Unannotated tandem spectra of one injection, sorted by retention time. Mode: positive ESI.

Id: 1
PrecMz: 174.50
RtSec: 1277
masses: [55.0527, 57.0690, 59.0498, 65.0388, 69.0685, 73.0643, 77.0380, 81.0695, 89.0631, 91.0535, 93.0647, 102.0899, 105.0683, 107.0794, 117.0589, 119.0837, 121.0267, 133.0676, 135.0431, 135.1016, 147.0931, 149.0222, 152.1410, 157.0807, 158.0970, 158.1535, 159.1559, 160.1063, 161.0928, 162.1067, 163.0374, 163.1229, 164.1368, 170.0987, 171.1529, 172.1042]
heights: [127, 123, 108, 73, 76, 154, 103, 112, 86, 79, 138, 165, 71, 94, 131, 71, 74, 71, 122, 223, 82, 478, 81, 146, 108, 1000, 95, 92, 68, 96, 106, 131, 86, 75, 85, 106]

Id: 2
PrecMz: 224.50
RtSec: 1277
masses: [55.0537, 57.0674, 69.0689, 73.0639, 77.0368, 79.0526, 81.0691, 91.0532, 93.0696, 95.0829, 112.8963, 119.0828, 121.0292, 121.0991, 128.0624, 129.0692, 133.0987, 135.1166, 141.0753, 145.0980, 149.0220, 150.0236, 159.0648, 173.0839, 193.1185, 195.1091, 203.1432, 205.1576, 206.1587, 211.1640, 215.0881, 217.1058, 217.1986, 219.1702, 220.1794, 221.1524]
heights: [107, 217, 133, 158, 119, 114, 106, 148, 139, 106, 116, 108, 123, 126, 121, 191, 178, 134, 108, 151, 1000, 156, 229, 133, 104, 152, 137, 821, 131, 120, 117, 172, 110, 193, 301, 118]

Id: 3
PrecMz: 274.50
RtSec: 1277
masses: [57.0702, 121.0299, 149.0245, 150.0275, 205.0868, 256.3011, 270.2792]
heights: [33, 34, 1000, 133, 67, 42, 59]

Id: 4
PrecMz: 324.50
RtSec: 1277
masses: [81.0704, 95.0857, 107.0852, 112.8972, 119.0850, 123.1179, 133.0955, 147.0810, 151.0987, 157.0922, 199.1671, 235.2015, 253.2178, 281.2493, 283.2586, 284.2643, 285.2451, 295.2700, 296.2661, 301.1376, 301.2189, 302.2251, 303.1295, 303.2379, 304.2505, 304.3028, 307.2478, 311.2376, 311.3081, 312.3174, 314.3478, 315.2328, 317.1151, 319.2794, 320.2524, 321.2762]
heights: [119, 143, 175, 192, 112, 114, 133, 285, 304, 102, 130, 150, 156, 139, 144, 130, 144, 103, 106, 244, 330, 111, 115, 148, 100, 334, 146, 181, 1000, 240, 102, 189, 281, 168, 99, 214]

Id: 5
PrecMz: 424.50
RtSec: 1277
masses: [89.0581, 129.0163, 133.0854, 139.0026, 149.0215, 175.1483, 185.0800, 185.1129, 239.1484, 259.1512, 273.0958, 279.2318, 319.2747, 329.1585, 359.2968, 361.2205, 371.2947, 375.3244, 377.3019, 385.3137, 387.3241, 399.3363, 401.3017, 403.2325, 403.3303, 405.3315, 406.2846, 407.3352, 413.3311, 415.2798, 415.3460, 417.3687, 419.3223, 420.3196, 421.3473, 422.3514]
heights: [167, 162, 370, 108, 168, 109, 162, 145, 1000, 140, 114, 168, 141, 164, 131, 125, 110, 127, 125, 150, 146, 133, 148, 129, 383, 221, 115, 219, 146, 350, 237, 151, 247, 108, 610, 179]

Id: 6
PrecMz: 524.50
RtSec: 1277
masses: [133.0861, 149.0576, 281.0531, 327.2025, 345.2812, 363.2895, 419.3557, 457.3642, 473.3627, 475.3867, 491.3748, 493.3913, 501.2996, 501.3951, 502.4006, 503.3308, 503.4037, 504.3289, 504.4064, 505.3329, 505.4193, 506.3372, 507.3531, 508.3655, 509.3811, 510.3848, 511.3770, 513.3589, 515.3691, 516.3718, 517.3755, 519.1412, 519.3988, 520.3920, 521.3163, 521.4184]
heights: [183, 116, 348, 483, 138, 117, 148, 178, 169, 371, 149, 223, 230, 242, 139, 833, 168, 267, 124, 534, 223, 174, 409, 172, 1000, 452, 199, 286, 385, 145, 268, 124, 305, 131, 223, 235]

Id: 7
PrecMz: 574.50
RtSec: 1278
masses: [133.0871, 279.2333, 371.2281, 519.4095, 521.4213, 535.4034, 537.4152, 541.4600, 543.4766, 545.5046, 550.6306, 551.3685, 551.6356, 552.4025, 553.3428, 553.4166, 555.3517, 557.3793, 557.4559, 558.3868, 559.3919, 559.4719, 560.3916, 560.4789, 561.4092, 561.4833, 562.4229, 562.4901, 563.3219, 563.4308, 564.3375, 569.3059, 569.4298, 570.4587, 571.3393, 571.4555]
heights: [208, 588, 377, 253, 167, 163, 193, 178, 176, 166, 737, 194, 303, 311, 217, 192, 283, 562, 231, 163, 204, 937, 262, 377, 367, 526, 241, 205, 485, 300, 166, 213, 246, 1000, 305, 466]

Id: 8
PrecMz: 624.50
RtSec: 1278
masses: [184.0718, 307.0826, 355.0687, 356.0659, 437.2169, 511.2858, 585.3585, 600.4880, 601.3859, 601.4661, 602.3843, 603.4117, 603.5211, 604.4224, 605.4243, 606.4342, 607.3474, 607.4368, 608.4137, 609.4478, 610.1882, 611.1859, 611.3644, 612.1815, 612.3691, 613.4213, 614.4803, 615.4497, 616.4461, 617.3900, 617.4546, 618.4562, 619.4752, 620.4673, 621.4069, 622.4202]
heights: [322, 190, 566, 218, 308, 384, 314, 253, 312, 360, 216, 252, 341, 177, 521, 309, 590, 226, 273, 355, 838, 548, 367, 377, 196, 287, 783, 821, 371, 302, 598, 519, 1000, 356, 509, 243]

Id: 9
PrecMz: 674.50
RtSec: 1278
masses: [184.0725, 429.0931, 535.2368, 635.3841, 647.3555, 648.3646, 650.4625, 651.4495, 653.4242, 654.4364, 655.4089, 657.3917, 658.5022, 659.4081, 659.5101, 660.4079, 661.2607, 661.4064, 663.4329, 664.3810, 664.4617, 665.3878, 665.4398, 666.4127, 671.4143, 672.4573]
heights: [1000, 35, 33, 36, 202, 93, 41, 69, 68, 45, 45, 83, 123, 32, 46, 32, 35, 63, 123, 112, 41, 47, 44, 68, 34, 34]

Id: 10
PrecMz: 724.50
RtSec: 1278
masses: [184.0740, 185.0773, 540.4762, 664.4738, 680.4448, 681.4475, 683.5505, 701.5618, 702.5665, 703.5682, 704.5715, 713.4972]
heights: [771, 94, 33, 63, 123, 52, 36, 1000, 674, 263, 82, 31]

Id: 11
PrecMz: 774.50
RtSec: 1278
masses: [184.0744, 309.2800, 723.5527, 724.5544, 739.5254, 752.5068, 753.5396, 754.5266, 757.5157, 758.2258, 758.5526, 759.2322, 759.5538, 760.2183, 760.5087, 760.5908, 760.9941, 761.2319, 761.5115, 762.5829, 764.5240, 765.4895, 767.4987, 768.4968, 769.4947, 770.5424, 772.5820]
heights: [402, 208, 299, 123, 159, 164, 174, 119, 200, 226, 340, 262, 259, 146, 152, 194, 214, 130, 223, 224, 123, 126, 545, 218, 186, 225, 1000]

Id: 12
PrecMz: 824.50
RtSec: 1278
masses: [184.0732, 309.2821, 575.5203, 739.5107, 740.5137, 741.5295, 800.5829, 801.4717, 801.5762, 802.5853, 803.4261, 803.6044, 804.5544, 805.0429, 805.5475, 808.5699, 809.4883, 810.5708, 811.3744, 811.5276, 812.5898, 813.4778, 813.5482, 814.5411, 815.5066, 815.5672, 815.6817, 816.5931, 817.6349, 818.5382, 818.6110, 819.5746, 821.5338]
heights: [788, 438, 292, 1000, 480, 393, 363, 645, 318, 672, 281, 409, 883, 419, 481, 282, 493, 740, 292, 604, 916, 806, 293, 413, 385, 348, 587, 412, 275, 302, 321, 533, 543]

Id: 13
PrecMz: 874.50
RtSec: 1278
masses: [575.5015, 599.5027, 600.5078, 601.5064, 603.5372, 604.5490, 627.5278, 669.4323, 680.4545, 723.5533, 739.5190, 740.5314, 853.5707, 853.6531, 854.5856, 855.5484, 856.5524, 857.2388, 857.6415, 859.5089, 859.5518, 860.5387, 861.5338, 862.6028, 863.5695, 864.5313, 864.6542, 867.4715, 867.5601, 869.5244, 870.5833, 871.4097, 871.5485, 872.4450]
heights: [175, 1000, 426, 167, 424, 179, 564, 164, 244, 281, 894, 429, 200, 167, 292, 327, 427, 199, 267, 161, 207, 268, 301, 201, 316, 408, 174, 173, 363, 350, 162, 234, 356, 194]

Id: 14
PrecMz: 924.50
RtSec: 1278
masses: [481.3579, 625.5191, 627.5320, 628.5388, 629.5403, 651.5320, 739.5085, 740.5153, 752.3181, 887.5575, 901.4636, 901.5296, 904.5927, 905.5010, 905.5563, 907.2613, 907.4871, 908.5421, 909.5526, 910.5490, 911.4473, 911.5508, 912.5851, 913.5218, 915.4165, 915.5800, 916.6575, 921.4934, 921.9885]
heights: [171, 284, 1000, 499, 231, 199, 509, 193, 155, 268, 234, 199, 419, 199, 149, 156, 156, 170, 392, 378, 192, 185, 163, 143, 178, 164, 227, 208, 186]

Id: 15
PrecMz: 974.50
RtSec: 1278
masses: [525.3567, 680.4411, 739.5222, 740.5177, 902.2274, 951.2926, 952.6260, 953.1704, 953.5077, 953.6047, 954.6014, 955.0966, 955.6195, 956.1948, 957.0621, 959.6342, 960.1406, 960.5826, 961.3552, 961.6321, 962.3524, 962.8137, 963.4872, 963.6290, 964.1838, 964.5242, 965.5009, 965.7104, 966.5358, 966.6938, 967.5985, 967.6755, 970.5918, 971.5633, 971.6578, 972.5930]
heights: [432, 400, 974, 647, 547, 454, 386, 432, 390, 454, 559, 559, 648, 387, 456, 759, 561, 431, 434, 561, 604, 388, 1000, 716, 522, 675, 695, 500, 499, 433, 437, 438, 655, 833, 394, 739]

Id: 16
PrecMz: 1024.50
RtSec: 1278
masses: [532.3453, 549.2795, 563.3241, 739.5120, 740.5261, 741.5184, 963.4728, 1000.9625, 1001.0784, 1002.6751, 1002.7969, 1003.4454, 1004.0853, 1006.6613, 1007.5203, 1007.6149, 1008.5825, 1008.6798, 1009.4491, 1009.5261, 1009.6887, 1010.6707, 1011.6563, 1011.9991, 1012.6257, 1012.9825, 1013.6493, 1014.6351, 1015.6498, 1016.8023, 1017.9385, 1018.6493, 1020.2778, 1021.6958]
heights: [382, 464, 307, 1000, 568, 469, 345, 349, 352, 311, 313, 313, 313, 567, 486, 292, 487, 333, 470, 352, 471, 511, 429, 293, 412, 825, 471, 352, 372, 293, 293, 316, 316, 435]

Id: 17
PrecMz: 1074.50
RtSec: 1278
masses: [585.2960, 619.3342, 723.5572, 739.5146, 740.5178, 1052.5532, 1053.3267, 1053.6265, 1054.3380, 1054.5511, 1055.6469, 1056.6575, 1056.8396, 1057.3472, 1058.5992, 1059.8064, 1060.6311, 1061.2476, 1061.5334, 1061.6488, 1062.6659, 1063.6616, 1065.5120, 1065.6333, 1066.7209, 1067.6459, 1068.6400, 1069.3276, 1069.6656, 1070.6700, 1071.5952, 1072.5653, 1072.8066]
heights: [189, 158, 140, 995, 220, 150, 130, 198, 206, 178, 150, 141, 131, 168, 206, 272, 216, 168, 150, 160, 197, 131, 225, 282, 131, 1000, 756, 206, 217, 189, 131, 244, 169]

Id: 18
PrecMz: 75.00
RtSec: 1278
masses: [52.0327, 53.0031, 53.0381, 54.0057, 55.0539, 58.0662, 59.0494, 60.0484, 61.0295, 65.0395, 69.0446, 70.0668, 72.0810]
heights: [32, 128, 89, 32, 50, 34, 1000, 77, 51, 47, 171, 49, 64]

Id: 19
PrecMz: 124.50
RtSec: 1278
masses: [53.0374, 55.0532, 56.0487, 58.0313, 58.0642, 59.0477, 59.0707, 60.0489, 61.0297, 65.0373, 67.0536, 70.0645, 72.0786, 73.0629, 77.0377, 78.0419, 79.0520, 86.0597, 89.0578, 90.0554, 91.0532, 93.0339, 93.0543, 100.0740, 106.0654, 107.0727, 108.0793, 109.0114, 109.0774, 110.0585, 114.0908, 118.0843, 121.0300, 121.0851, 122.0598, 122.0929]
heights: [99, 133, 90, 139, 475, 1000, 224, 142, 105, 729, 96, 109, 429, 530, 305, 112, 228, 116, 169, 119, 340, 98, 242, 116, 114, 269, 226, 111, 86, 81, 217, 734, 314, 117, 75, 198]

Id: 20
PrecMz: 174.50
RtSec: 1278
masses: [55.0526, 57.0692, 59.0477, 73.0638, 89.0592, 91.0517, 93.0645, 102.0912, 105.0318, 105.0682, 107.0490, 112.8929, 117.0628, 119.0835, 121.0934, 129.0662, 130.0686, 131.0761, 133.0995, 135.0427, 135.1012, 142.0739, 143.0699, 149.0207, 149.1203, 150.0235, 156.0791, 157.0873, 158.0952, 158.1530, 159.0813, 159.1557, 162.1053, 163.0385, 163.1211, 170.0962]
heights: [106, 142, 123, 194, 84, 76, 91, 136, 74, 77, 106, 78, 69, 107, 83, 107, 69, 86, 70, 112, 227, 72, 86, 446, 87, 88, 104, 85, 211, 1000, 85, 100, 79, 169, 104, 120]

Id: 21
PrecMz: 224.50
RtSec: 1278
masses: [55.0548, 57.0695, 59.0484, 67.0545, 81.0708, 91.0551, 93.0700, 105.0705, 107.0853, 117.0698, 121.0283, 121.1004, 129.0704, 135.1165, 141.0019, 145.1019, 149.0244, 158.0294, 159.0646, 159.1175, 161.1028, 161.1345, 163.1528, 173.1268, 177.0556, 177.1292, 205.1596, 206.1659, 207.0352, 207.1685, 209.1676, 214.0876, 217.1087, 219.1794, 220.1841, 221.1554]
heights: [106, 94, 112, 105, 108, 113, 149, 118, 110, 106, 104, 125, 151, 139, 98, 125, 835, 102, 206, 102, 95, 117, 101, 98, 159, 210, 1000, 177, 105, 97, 120, 112, 176, 171, 237, 97]

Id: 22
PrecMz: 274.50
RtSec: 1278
masses: [81.0705, 95.0854, 121.0285, 149.0244, 150.0276, 205.0866, 256.2657, 256.3013, 270.2807]
heights: [33, 31, 34, 1000, 104, 71, 31, 51, 34]

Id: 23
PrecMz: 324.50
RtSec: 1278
masses: [67.0536, 69.0702, 81.0714, 89.0610, 95.0859, 98.9854, 107.0752, 112.8950, 114.8926, 131.0795, 133.1001, 147.0801, 151.0976, 163.0716, 197.9257, 199.1714, 229.2247, 245.2272, 251.0455, 253.2132, 283.2638, 285.2418, 289.2739, 301.1408, 301.2152, 302.2230, 304.2973, 305.2459, 307.2531, 309.2231, 311.3032, 312.3103, 317.1146, 318.2259, 319.2803, 321.2313]
heights: [114, 120, 106, 117, 134, 136, 188, 195, 156, 132, 219, 233, 384, 121, 143, 119, 137, 118, 108, 186, 123, 156, 124, 142, 500, 135, 456, 112, 174, 159, 1000, 388, 197, 149, 189, 166]

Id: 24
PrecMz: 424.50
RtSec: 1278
masses: [89.0594, 129.0190, 133.0869, 177.1175, 185.0830, 239.1495, 240.1548, 259.1543, 279.2329, 359.2976, 361.3084, 373.3112, 377.3117, 385.3088, 387.3315, 389.3324, 391.3327, 399.3297, 401.3105, 403.3522, 404.3589, 405.1623, 405.3382, 406.3293, 407.3461, 409.3308, 413.3302, 415.2863, 415.3470, 416.2928, 417.3392, 417.3762, 418.3593, 419.3379, 421.3497, 422.3583]
heights: [122, 131, 300, 123, 168, 1000, 129, 110, 155, 116, 120, 107, 104, 193, 162, 133, 141, 108, 121, 351, 117, 115, 297, 114, 113, 124, 137, 294, 380, 109, 231, 168, 146, 276, 501, 174]

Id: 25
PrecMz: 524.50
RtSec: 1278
masses: [133.0868, 281.0524, 327.2026, 363.2881, 457.3719, 473.3643, 475.3900, 476.3914, 487.3987, 491.3741, 493.3882, 501.2969, 501.3925, 502.3962, 503.1079, 503.3313, 503.4012, 504.3413, 505.3340, 505.4252, 506.3413, 507.3510, 508.3578, 509.3828, 510.3889, 511.3775, 513.3508, 514.3613, 515.3737, 516.3712, 517.3886, 519.3179, 519.4039, 520.4055, 521.3275, 521.4174]
heights: [154, 336, 439, 123, 133, 178, 339, 122, 118, 181, 182, 208, 295, 131, 161, 712, 215, 237, 427, 202, 187, 392, 160, 1000, 391, 258, 265, 125, 389, 166, 297, 127, 231, 129, 173, 132]

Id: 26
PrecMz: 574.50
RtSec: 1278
masses: [133.0842, 279.2322, 371.2263, 541.4545, 550.6296, 551.3674, 551.6327, 552.3978, 553.3300, 553.4150, 555.3499, 557.3674, 557.4552, 558.3698, 558.4568, 559.4722, 560.4713, 561.4850, 562.4200, 562.4897, 563.3204, 563.4251, 564.3370, 564.4291, 565.3441, 567.2903, 569.3034, 569.4276, 570.4596, 571.3422, 571.4520]
heights: [121, 503, 261, 162, 574, 346, 359, 201, 150, 196, 278, 302, 328, 131, 138, 1000, 493, 493, 141, 148, 395, 323, 175, 147, 239, 146, 246, 176, 598, 221, 246]

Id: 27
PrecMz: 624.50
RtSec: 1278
masses: [184.0715, 355.0694, 437.2127, 511.2894, 591.4573, 600.4686, 601.3937, 601.4700, 602.3935, 603.3970, 603.5068, 605.4147, 606.4350, 607.3445, 607.4387, 608.3501, 609.3657, 609.4619, 610.1820, 610.4677, 611.1844, 611.3641, 612.1782, 612.3745, 613.3340, 613.4196, 614.4801, 615.4458, 616.4424, 617.4569, 618.4669, 619.4117, 619.4736, 620.4742, 621.4246]
heights: [310, 560, 373, 407, 199, 271, 291, 367, 227, 495, 406, 586, 336, 672, 300, 266, 201, 311, 937, 189, 585, 398, 377, 195, 261, 433, 860, 1000, 312, 956, 470, 276, 856, 480, 702]

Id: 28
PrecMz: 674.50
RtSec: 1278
masses: [184.0723, 429.0897, 535.2251, 619.4133, 647.3547, 648.3585, 649.3622, 650.4467, 651.4502, 653.4282, 654.4164, 655.3774, 657.4119, 658.5049, 659.4011, 659.5000, 660.3950, 661.2750, 661.4129, 663.4382, 664.3793, 665.3920, 666.4168, 667.4349, 669.4236, 671.3962, 672.4582]
heights: [1000, 37, 37, 32, 260, 106, 40, 32, 49, 67, 33, 49, 119, 146, 61, 69, 33, 31, 49, 137, 167, 138, 58, 31, 38, 38, 38]

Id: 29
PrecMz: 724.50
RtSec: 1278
masses: [184.0740, 185.0778, 540.4747, 664.4702, 680.4474, 681.4481, 682.4509, 701.5620, 702.5661, 703.5698, 704.5718, 705.4121, 711.4955, 713.5048, 716.5109]
heights: [788, 100, 37, 77, 156, 70, 32, 1000, 693, 263, 65, 37, 33, 39, 37]

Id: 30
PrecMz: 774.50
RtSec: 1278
masses: [184.0732, 309.2833, 664.4744, 723.5424, 724.5516, 739.5269, 752.5074, 753.4499, 753.5391, 754.5311, 755.4932, 758.2361, 758.5688, 759.2294, 759.5735, 760.2278, 760.5062, 760.5817, 761.2182, 761.5686, 763.5487, 765.5764, 766.5278, 767.3910, 767.5021, 768.5002, 769.4919, 771.4607, 771.5357, 772.5820]
heights: [296, 123, 82, 190, 105, 110, 131, 107, 121, 111, 190, 200, 176, 188, 179, 128, 131, 141, 98, 152, 83, 120, 153, 84, 240, 180, 115, 87, 113, 1000]

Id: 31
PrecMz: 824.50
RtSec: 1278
masses: [184.0739, 309.2788, 550.5096, 566.5173, 582.5417, 680.4421, 723.5403, 739.5133, 740.5278, 800.5715, 801.5463, 802.5957, 803.6161, 804.5384, 805.0338, 805.5261, 806.5225, 807.2684, 810.5637, 811.5193, 812.4000, 812.5607, 813.4702, 813.5814, 814.5331, 815.4390, 815.5419, 816.5685, 816.6949, 817.5846, 818.6268, 819.5897, 821.4910]
heights: [791, 609, 314, 397, 280, 280, 289, 1000, 365, 464, 498, 566, 744, 626, 415, 407, 406, 295, 561, 739, 330, 881, 902, 477, 746, 357, 623, 486, 298, 639, 459, 512, 443]

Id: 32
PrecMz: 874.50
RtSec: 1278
masses: [575.4980, 599.5042, 600.5084, 601.4996, 603.5321, 604.5350, 627.5247, 628.5289, 739.5135, 740.5063, 851.4885, 851.5778, 852.5071, 852.5718, 853.5388, 854.5964, 855.4203, 855.5521, 856.5431, 857.5244, 859.5092, 859.5605, 861.4414, 862.5316, 863.5372, 863.6262, 865.5579, 866.4878, 866.5940, 867.5723, 869.5480, 870.5499, 871.4101, 871.5751]
heights: [171, 1000, 447, 146, 561, 268, 498, 183, 707, 244, 153, 164, 153, 213, 208, 148, 170, 273, 241, 236, 186, 231, 236, 165, 181, 159, 181, 171, 148, 187, 154, 199, 155, 149]

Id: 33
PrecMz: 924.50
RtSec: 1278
masses: [298.3438, 481.3443, 509.3690, 528.5232, 625.5211, 627.5322, 628.5361, 629.5347, 739.5086, 741.5026, 887.5639, 888.5559, 889.5749, 901.5225, 902.4757, 903.2051, 904.5781, 905.4558, 905.6117, 906.4510, 907.2399, 907.3309, 908.6698, 909.5406, 910.4375, 910.5411, 911.6276, 912.5801, 913.5500, 914.4407, 915.4210, 915.5995, 921.5336, 922.0604, 922.5037]
heights: [88, 125, 86, 88, 239, 1000, 483, 87, 194, 86, 175, 103, 90, 143, 114, 104, 119, 133, 195, 176, 91, 95, 134, 196, 105, 144, 95, 162, 124, 124, 139, 115, 135, 91, 96]

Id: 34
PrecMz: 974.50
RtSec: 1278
masses: [497.3271, 505.3359, 509.3793, 510.3573, 519.3015, 521.2671, 525.3633, 527.3080, 531.3459, 563.3177, 680.3928, 692.3774, 739.5166, 740.5303, 741.5322, 904.2197, 954.1257, 954.6155, 958.1599, 958.6337, 960.6575, 962.1447, 962.5836, 963.4943, 964.1450, 964.7502, 965.5143, 966.6241, 967.7432, 968.5239, 968.6341, 970.1620]
heights: [221, 223, 376, 286, 226, 217, 291, 199, 430, 225, 186, 238, 442, 281, 193, 237, 245, 416, 233, 221, 343, 222, 195, 1000, 196, 245, 357, 220, 294, 197, 221, 245]

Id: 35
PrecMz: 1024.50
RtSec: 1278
masses: [479.3189, 503.3186, 509.3915, 519.3091, 525.3521, 529.2786, 563.3109, 569.3177, 571.3206, 585.2875, 680.4503, 723.5304, 739.5051, 740.5067, 977.0492, 1001.1748, 1002.8810, 1003.5833, 1003.6675, 1004.5858, 1005.3176, 1005.6572, 1007.4449, 1007.5569, 1009.3176, 1009.9971, 1011.6324, 1013.6023, 1014.6701, 1016.3262, 1017.6976, 1018.6857, 1020.8885, 1022.6971]
heights: [165, 196, 251, 158, 242, 180, 157, 215, 172, 168, 228, 170, 1000, 444, 168, 171, 190, 238, 248, 201, 162, 277, 171, 202, 171, 171, 221, 191, 172, 172, 192, 308, 250, 402]

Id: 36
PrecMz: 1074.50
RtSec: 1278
masses: [625.3428, 658.4381, 723.5602, 739.5278, 740.5289, 1050.5239, 1051.5837, 1052.4967, 1053.6138, 1055.5695, 1056.5750, 1057.5985, 1057.8048, 1058.6587, 1059.5309, 1060.5895, 1061.5426, 1061.7083, 1062.6875, 1063.7324, 1064.4207, 1065.7139, 1065.9500, 1066.5824, 1066.7832, 1067.3804, 1067.6426, 1068.6531, 1069.6251, 1071.4952, 1071.6642, 1071.7728, 1072.6559]
heights: [191, 175, 195, 395, 218, 393, 370, 272, 543, 186, 371, 222, 198, 222, 199, 261, 222, 187, 212, 198, 348, 248, 397, 322, 173, 198, 1000, 875, 550, 188, 174, 174, 273]

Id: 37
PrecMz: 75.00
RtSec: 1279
masses: [53.0023, 53.0386, 55.0529, 57.0354, 58.0277, 58.0648, 58.8674, 59.0493, 60.0486, 61.0287, 69.0444, 69.0699, 70.0664]
heights: [143, 44, 46, 39, 34, 30, 31, 1000, 80, 83, 145, 33, 54]

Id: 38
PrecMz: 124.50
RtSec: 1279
masses: [55.0547, 56.0494, 58.0661, 59.0495, 59.0727, 60.0496, 61.0280, 65.0385, 66.0450, 69.0418, 72.0817, 73.0651, 77.0391, 78.0355, 79.0525, 89.0602, 91.0552, 92.0515, 93.0597, 94.0638, 100.0768, 103.0550, 106.0655, 107.0790, 108.0505, 108.0833, 109.0085, 110.0629, 114.0929, 115.0585, 118.0854, 120.0814, 121.0326, 121.0881, 122.0505, 122.0965]
heights: [90, 56, 236, 1000, 118, 57, 89, 302, 55, 56, 119, 369, 172, 68, 126, 73, 144, 91, 123, 88, 61, 136, 111, 63, 73, 168, 63, 56, 104, 101, 589, 85, 163, 74, 59, 126]

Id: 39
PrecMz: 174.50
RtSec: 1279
masses: [55.0554, 57.0706, 59.0504, 65.0394, 73.0659, 79.0532, 81.0707, 91.0552, 93.0691, 95.0854, 102.0916, 112.8954, 120.0827, 121.0292, 123.0792, 128.0637, 132.0776, 133.0690, 135.0468, 135.1011, 149.0255, 151.1106, 152.1420, 156.0766, 157.0880, 158.0972, 158.1555, 159.1569, 160.0875, 162.1230, 163.0370, 163.1268, 169.0936, 170.0996, 171.0973, 172.1094]
heights: [93, 76, 70, 70, 116, 85, 73, 83, 60, 86, 141, 79, 60, 76, 77, 64, 61, 57, 175, 189, 432, 76, 68, 106, 78, 141, 1000, 124, 62, 81, 95, 81, 71, 90, 67, 88]

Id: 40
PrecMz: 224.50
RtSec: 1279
masses: [57.0703, 67.0547, 81.0721, 91.0537, 93.0706, 95.0861, 105.0706, 112.8967, 119.0847, 121.0294, 121.1029, 128.0633, 129.0711, 131.0866, 133.1020, 135.1167, 145.1014, 147.0834, 149.0238, 153.0742, 159.0671, 161.0986, 167.1160, 173.0882, 177.0531, 177.1283, 195.1113, 205.1586, 206.1636, 207.0298, 207.1669, 212.1395, 217.1081, 219.1797, 220.1832, 221.1851]
heights: [132, 130, 95, 129, 126, 104, 136, 112, 195, 110, 138, 101, 134, 96, 103, 116, 158, 91, 797, 86, 261, 86, 95, 128, 146, 124, 114, 1000, 172, 115, 200, 98, 129, 230, 389, 163]

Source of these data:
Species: Homo sapiens
Instrument: TripleTOF 5600+
Study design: Serum metabolomics of patients with non-alcoholic steatohepatitis (NASH) and patients with hepatocellular carcinoma arising on a NASH background (NASH-HCC). The study looks for metabolites and pathways that separate the two groups.
Sample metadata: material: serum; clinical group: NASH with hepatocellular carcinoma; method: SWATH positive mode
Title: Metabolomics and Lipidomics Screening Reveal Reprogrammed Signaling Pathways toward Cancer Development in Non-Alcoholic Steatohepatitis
